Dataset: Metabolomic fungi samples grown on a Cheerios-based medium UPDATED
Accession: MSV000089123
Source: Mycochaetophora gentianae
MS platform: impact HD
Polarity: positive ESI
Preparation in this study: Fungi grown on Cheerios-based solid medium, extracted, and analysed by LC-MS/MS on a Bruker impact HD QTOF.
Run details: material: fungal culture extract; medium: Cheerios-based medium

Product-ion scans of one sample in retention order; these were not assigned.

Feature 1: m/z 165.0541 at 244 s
122.0355 [100]
165.0544 [55]
94.0410 [31]
150.0304 [30]
107.0489 [11]
105.0438 [11]
123.0389 [8]
77.0389 [7]
135.0451 [6]
95.0478 [5]
66.0469 [5]
79.0540 [4]
121.0288 [3]
91.0544 [2]

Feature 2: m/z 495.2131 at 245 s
426.1921 [100]
162.0548 [90]
352.1539 [73]
363.1828 [37]
206.0809 [26]
427.1943 [25]
163.0745 [22]
205.0492 [20]
321.1120 [20]
187.0380 [20]
348.1601 [19]
408.1803 [16]
393.1581 [14]
353.1589 [14]

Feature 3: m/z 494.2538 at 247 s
352.1544 [100]
426.1914 [78]
363.1826 [67]
348.1591 [43]
393.1574 [30]
353.1581 [25]
427.1953 [24]
320.1294 [19]
364.1873 [19]
394.1632 [17]
349.1641 [14]
322.1436 [12]
408.1801 [11]
380.1847 [11]

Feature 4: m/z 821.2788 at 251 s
419.1106 [100]
425.1574 [33]
420.1136 [26]
165.0542 [15]
426.1619 [8]
255.0620 [6]
421.1160 [5]
205.0452 [2]
187.0362 [2]
427.1637 [2]

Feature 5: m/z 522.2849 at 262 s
454.2227 [100]
455.2261 [30]
436.2122 [20]
380.1856 [18]
205.0497 [13]
321.1122 [11]
187.0383 [9]
176.0696 [6]
437.2149 [5]
381.1892 [5]
324.1234 [5]
456.2282 [4]
295.1314 [3]
355.1766 [3]

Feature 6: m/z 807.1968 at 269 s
807.1960 [100]
620.1550 [37]
621.1578 [17]
165.0538 [10]
333.0992 [9]
475.1754 [9]
789.1760 [6]
775.1688 [5]
529.1171 [5]
359.2229 [5]
561.1073 [4]
652.1506 [4]
622.1653 [4]
332.0906 [4]

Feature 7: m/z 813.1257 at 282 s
620.1553 [100]
813.1275 [84]
781.0997 [74]
621.1567 [48]
525.0632 [44]
721.0773 [31]
782.1033 [28]
783.0999 [27]
652.1453 [20]
527.0615 [17]
526.0692 [17]
529.1171 [14]
723.0764 [14]
475.1725 [13]

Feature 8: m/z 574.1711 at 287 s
542.1452 [100]
482.1228 [59]
543.1479 [30]
574.1713 [27]
454.1281 [21]
483.1263 [19]
500.1351 [13]
544.1507 [7]
286.1071 [7]
298.1063 [6]
452.1133 [6]
455.1312 [5]
436.1191 [5]
438.1324 [5]

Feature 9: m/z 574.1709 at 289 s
542.1448 [100]
482.1234 [87]
543.1490 [37]
454.1324 [32]
574.1664 [23]
483.1328 [17]
500.1307 [12]
123.0422 [11]
286.1101 [10]
197.0760 [9]
455.1355 [9]
464.1167 [9]
436.1150 [9]
270.1102 [8]

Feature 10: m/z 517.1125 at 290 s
455.0764 [100]
427.0821 [53]
515.0972 [37]
473.0862 [34]
456.0793 [31]
415.0816 [18]
425.0661 [15]
428.0855 [14]
377.0988 [11]
445.0921 [11]
474.0900 [10]
437.0656 [9]
457.0821 [7]
399.0853 [6]

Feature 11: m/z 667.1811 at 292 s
649.1702 [100]
599.1356 [76]
515.0988 [67]
455.0739 [51]
631.1626 [42]
650.1729 [39]
516.0966 [23]
600.1375 [21]
456.0781 [20]
557.1216 [20]
632.1605 [18]
617.1499 [17]
473.0894 [10]
651.1784 [10]

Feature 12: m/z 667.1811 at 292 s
649.1714 [100]
599.1345 [80]
515.0967 [62]
455.0765 [49]
631.1616 [44]
650.1758 [38]
600.1360 [35]
516.1005 [27]
557.1245 [25]
456.0809 [21]
632.1653 [17]
473.0879 [15]
617.1472 [13]
651.1781 [12]
